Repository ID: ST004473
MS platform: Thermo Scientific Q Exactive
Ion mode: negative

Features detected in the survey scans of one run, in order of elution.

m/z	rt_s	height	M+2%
126.905	625	5.4e5	-
106.041	625	4.4e5	-
73.029	626	6.3e5	-
179.989	626	4.2e5	-
85.029	626	3.8e5	-
130.040	626	2.6e5	-
116.032	627	1.6e6	-
201.077	627	4.9e5	-
180.145	628	3.5e5	-
179.988	628	2.4e5	-
129.019	628	5.5e5	-
116.110	628	1.2e6	-
106.041	628	5.2e5	-
83.025	628	2.9e5	-
114.936	629	3.4e5	-
180.144	630	2.8e5	-
130.135	630	2.4e5	-
259.130	630	5.0e5	-
119.017	631	1.2e6	-
126.905	631	5.8e5	-
357.109	631	5.5e5	-
116.023	631	5.1e5	-
99.045	631	1.1e6	-
116.119	631	6.7e5	-
142.020	631	6.5e5	-
101.061	632	6.5e5	-
114.937	632	3.9e5	-
290.088	632	2.3e5	-
116.120	633	6.2e5	-
126.905	633	5.4e5	-
148.044	633	1.6e6	-
106.041	633	5.8e5	-
145.014	633	9.6e5	-
181.010	634	3.5e5	-
179.038	634	8.2e5	-
126.905	634	5.9e5	-
116.023	634	4.8e5	-
116.119	635	7.6e5	-
76.970	635	2.7e5	-
179.038	636	9.2e5	-
189.041	636	5.9e5	-
119.947	636	2.5e5	-
111.009	636	5.0e5	-
116.024	636	8.3e5	-
145.014	636	8.2e5	-
126.905	636	6.0e5	-
125.900	636	5.4e5	-
134.895	637	5.2e5	-
255.133	637	2.5e5	-
212.060	638	5.5e5	-
106.041	638	5.1e5	-
200.054	638	2.9e5	-
118.078	638	2.5e5	-
119.017	638	1.2e6	-
294.029	638	2.4e5	-
172.958	639	2.7e5	-
376.066	639	2.5e5	-
156.064	639	6.3e5	-
117.069	639	7.0e5	-
292.034	639	4.7e5	-
231.087	640	5.8e5	-
95.980	640	2.7e5	-
126.905	640	6.9e5	-
116.024	641	8.9e5	-
225.015	642	2.9e5	-
114.937	642	3.6e5	-
116.120	644	6.9e5	-
126.905	644	6.9e5	-
116.024	644	8.1e5	-
119.017	645	1.1e6	-
145.014	645	6.2e5	-
201.077	645	4.7e5	-
116.119	645	7.3e5	-
116.023	645	6.3e5	-
116.025	645	4.7e5	-
134.895	646	8.0e5	-
116.119	646	6.1e5	-
98.967	646	5.9e5	-
136.892	646	2.7e5	-
116.120	647	7.1e5	-
116.033	647	1.7e6	-
87.045	648	1.2e6	-
116.113	650	1.2e6	-
173.009	650	9.9e5	-
134.895	650	6.0e5	-
116.023	651	4.7e5	-
126.905	651	5.6e5	-
116.024	652	5.0e5	-
273.053	652	3.6e5	-
101.061	652	5.1e5	-
116.023	652	4.7e5	-
89.043	653	5.0e5	-
202.072	653	4.0e5	-
115.040	654	1.3e6	-
437.154	654	4.0e5	-
116.112	654	1.2e6	-
116.120	654	4.4e5	-
126.905	655	4.6e5	-
119.017	655	8.7e5	-
106.041	655	3.9e5	-
128.072	655	3.3e5	-
117.038	656	3.5e5	-
189.060	656	3.1e5	-
115.077	656	6.0e5	-
91.031	656	3.5e5	-
189.077	656	3.2e5	-
253.086	657	2.5e5	-
103.040	657	2.5e5	-
101.024	658	5.3e5	-
173.045	658	6.2e5	-
101.061	658	5.0e5	-
175.047	658	3.0e5	-
301.152	658	2.7e5	-
126.905	658	4.9e5	-
245.223	659	2.5e5	-
103.040	659	2.4e5	-
75.009	659	8.7e5	-
185.158	659	6.8e5	-
221.159	659	2.7e5	-
145.030	660	2.7e5	-
148.052	660	3.2e5	-
220.946	660	2.7e5	-
184.994	661	6.2e5	-
117.038	661	5.3e5	-
116.973	661	3.6e5	-
244.972	661	3.0e5	-
185.174	661	2.8e5	-
119.017	661	8.1e5	-
117.069	661	2.7e5	-
185.156	661	8.9e5	-
125.900	661	4.1e5	-
247.949	663	2.6e5	-
75.009	663	9.9e5	-
103.040	663	3.0e5	-
102.056	663	2.3e5	-
184.997	664	1.0e6	-
244.977	664	5.0e5	-
220.950	664	3.3e5	-
184.979	664	2.9e5	-
194.965	664	2.8e5	-
125.900	665	4.5e5	-
207.058	665	3.5e5	-
119.017	665	8.1e5	-
75.009	665	8.7e5	-
366.150	665	8.0e5	-
73.020	665	3.9e5	-
195.138	666	3.2e5	-
248.197	666	2.8e5	-
245.220	667	6.3e5	-
116.972	667	3.6e5	-
381.135	667	4.7e5	-
185.174	667	4.1e5	-
73.020	667	3.7e5	-
75.009	668	8.9e5	-
116.031	668	4.3e5	-
174.038	668	2.7e5	-
125.900	668	4.9e5	-
194.963	668	3.4e5	-
103.040	668	2.8e5	-
101.024	668	5.9e5	-
116.032	668	4.5e5	-
388.125	668	2.4e5	-
116.113	669	3.8e5	-
92.007	669	2.9e5	-
195.139	669	3.2e5	-
87.027	669	3.0e5	-
91.031	669	9.1e5	-
184.995	670	1.6e6	-
145.014	670	4.6e5	-
116.031	670	4.5e5	-
116.972	670	4.2e5	-
125.900	670	4.0e5	-
242.052	670	3.0e5	-
123.902	671	1.2e6	-
119.017	671	8.6e5	-
185.156	671	1.6e6	-
221.158	671	4.8e5	-
101.024	671	6.4e5	-
91.031	672	9.4e5	-
128.072	672	4.8e5	-
125.900	672	4.4e5	-
225.054	672	2.4e5	-
191.020	672	4.0e5	-
116.973	672	3.3e5	-
87.009	672	6.7e5	-
73.020	672	5.4e5	-
184.979	672	5.3e5	-
118.082	672	2.7e5	-
389.121	673	1.1e6	-
75.009	673	9.0e5	-
273.053	673	4.7e5	-
185.175	673	4.0e5	-
244.978	673	7.3e5	-
459.136	673	3.4e5	-
243.091	673	3.3e5	-
185.172	673	5.3e5	-
125.900	673	4.2e5	-
186.080	673	3.6e5	-
245.243	673	2.6e5	-
75.009	673	7.8e5	-
158.939	673	2.9e5	-
437.154	674	1.3e6	3
165.040	674	1.2e6	-
148.052	674	6.6e5	-
123.902	674	1.2e6	-
91.031	674	1.0e6	-
220.951	674	4.3e5	-
303.145	674	2.3e5	-
248.198	674	3.1e5	-
187.061	674	3.0e5	-
194.966	674	2.9e5	-
247.950	674	2.8e5	-
106.041	674	2.6e5	-
184.981	675	5.9e5	-
202.072	675	5.1e5	-
207.081	675	3.1e5	-
123.902	675	1.3e6	-
244.979	675	4.6e5	-
102.046	675	2.6e5	-
73.020	676	5.8e5	-
189.060	676	4.4e5	-
116.972	676	3.1e5	-
91.031	676	1.0e6	-
116.033	676	3.0e5	-
75.000	676	8.4e5	-
125.900	677	3.9e5	-
144.067	677	2.4e5	-
223.056	677	5.4e5	-
267.079	677	1.3e6	-
116.972	677	3.0e5	-
74.044	677	2.8e5	-
117.929	677	2.5e5	-
222.047	677	1.3e6	-
185.174	677	6.3e5	-
373.164	677	5.6e5	-
245.246	677	3.0e5	-
309.132	677	2.6e5	-
184.978	678	5.8e5	-
247.102	678	1.7e6	-
75.009	678	9.8e5	-
76.039	678	2.9e5	-
118.001	678	2.7e5	-
110.045	678	2.5e5	-
101.024	678	5.7e5	-
184.994	679	1.5e6	-
184.981	679	6.0e5	-
244.951	679	2.9e5	-
244.975	679	9.5e5	-
73.020	679	6.1e5	-
75.000	679	8.4e5	-
125.900	679	4.4e5	-
113.025	679	3.6e5	-
117.033	679	2.3e5	-
244.972	680	7.0e5	-
316.171	680	3.1e5	-
100.031	680	1.3e6	-
75.009	680	1.0e6	-
115.040	680	8.9e5	-
392.150	680	3.3e5	-
245.242	680	2.7e5	-
75.000	680	9.2e5	-
119.017	680	8.7e5	-
184.979	681	6.6e5	-
244.950	681	3.3e5	-
103.022	681	3.1e5	-
373.126	681	2.9e5	-
166.062	681	1.2e6	-
143.024	681	1.2e6	-
89.024	681	1.8e6	-
91.031	681	1.2e6	-
189.077	681	3.0e5	-
184.999	681	1.0e6	-
326.097	681	2.3e5	-
120.057	681	2.3e5	-
135.048	682	2.8e5	-
431.181	682	1.0e6	-
239.077	682	8.5e5	-
122.045	682	8.2e5	-
131.044	682	7.1e5	-
215.033	682	5.1e5	-
211.073	682	4.9e5	-
181.072	682	2.5e5	-
156.030	682	2.3e5	-
393.142	683	4.7e5	-
92.063	683	4.4e5	-
365.139	683	4.0e5	-
193.035	683	1.7e6	-
115.040	683	8.2e5	-
233.103	683	3.0e5	-
89.024	683	1.8e6	-
179.056	683	1.7e6	-
91.031	683	1.1e6	-
87.027	683	4.6e5	-
289.050	683	2.7e5	-
106.041	684	3.3e5	-
75.009	684	8.9e5	-
73.020	684	6.7e5	-
117.038	684	1.3e6	-
183.070	684	1.2e6	-
104.035	684	5.5e5	-
125.900	684	5.1e5	-
116.973	684	3.8e5	-
123.902	685	1.3e6	-
221.158	685	5.7e5	-
145.030	685	3.3e5	-
74.044	685	2.5e5	-
231.082	685	6.7e5	-
73.020	685	6.5e5	-
184.979	685	6.2e5	-
244.949	685	3.2e5	-
369.153	685	3.1e5	-
131.091	685	7.2e5	-
92.007	685	4.1e5	-
381.150	685	3.6e5	-
74.004	685	2.4e5	-
453.163	686	4.7e5	-
378.141	686	1.2e6	-
91.031	686	1.1e6	-
182.066	686	2.9e5	-
249.069	686	2.3e5	-
73.029	686	1.7e6	-
185.173	686	5.7e5	-
247.947	686	3.1e5	-
89.024	686	1.8e6	-
564.229	686	5.5e5	-
99.009	686	5.3e5	-
148.044	687	5.5e5	-
183.061	687	2.8e5	-
231.098	687	3.1e5	-
184.980	687	5.6e5	-
103.040	687	4.2e5	-
73.020	688	5.4e5	-
303.103	688	2.4e5	-
377.147	689	4.9e5	-
116.979	689	2.9e5	-
118.000	689	2.4e5	-
565.229	689	1.5e6	-
212.093	689	6.6e5	-
185.174	689	4.9e5	-
245.246	689	2.4e5	-
256.083	689	2.4e5	-
129.019	690	6.6e5	-
129.056	690	5.9e5	-
103.040	690	3.4e5	-
205.051	690	3.6e5	-
244.976	690	7.4e5	-
115.040	690	7.3e5	-
220.949	690	4.6e5	-
303.145	690	2.8e5	-
125.900	691	6.2e5	-
116.973	691	3.4e5	-
232.083	691	3.3e5	-
247.948	691	2.8e5	-
160.025	691	2.6e5	-
101.024	691	6.6e5	-
156.027	691	5.8e5	-
245.222	691	6.1e5	-
221.160	691	3.6e5	-
248.198	691	2.4e5	-
184.992	691	2.4e5	-
185.171	692	4.2e5	-
73.029	692	1.0e6	-
92.007	692	3.1e5	-
275.114	692	7.2e5	-
117.075	693	7.1e5	-
184.981	693	4.3e5	-
106.041	693	5.2e5	-
288.109	694	3.6e5	-
73.020	694	3.9e5	-
185.155	694	9.8e5	-
245.217	694	4.5e5	-
103.040	695	3.3e5	-
221.157	695	3.2e5	-
114.056	695	2.3e5	-
244.979	695	3.2e5	-
304.061	695	9.3e5	-
184.998	695	9.0e5	-
220.950	695	2.6e5	-
73.029	696	6.9e5	-
117.075	696	6.5e5	-
285.002	699	5.0e5	-
103.040	699	3.0e5	-
247.082	699	3.2e5	-
116.973	700	3.7e5	-
174.041	700	2.5e5	-
156.030	701	3.1e5	-
184.998	701	2.4e5	-
233.103	702	3.0e5	-
106.041	703	4.1e5	-
103.040	703	2.9e5	-
126.905	705	5.1e5	-
138.020	705	7.1e5	-
103.040	706	2.4e5	-
182.010	706	1.0e6	-
94.030	706	5.5e5	-
784.151	709	5.9e5	9
391.572	709	2.4e5	-
232.083	711	3.3e5	-
106.041	712	4.1e5	-
189.041	714	4.9e5	-
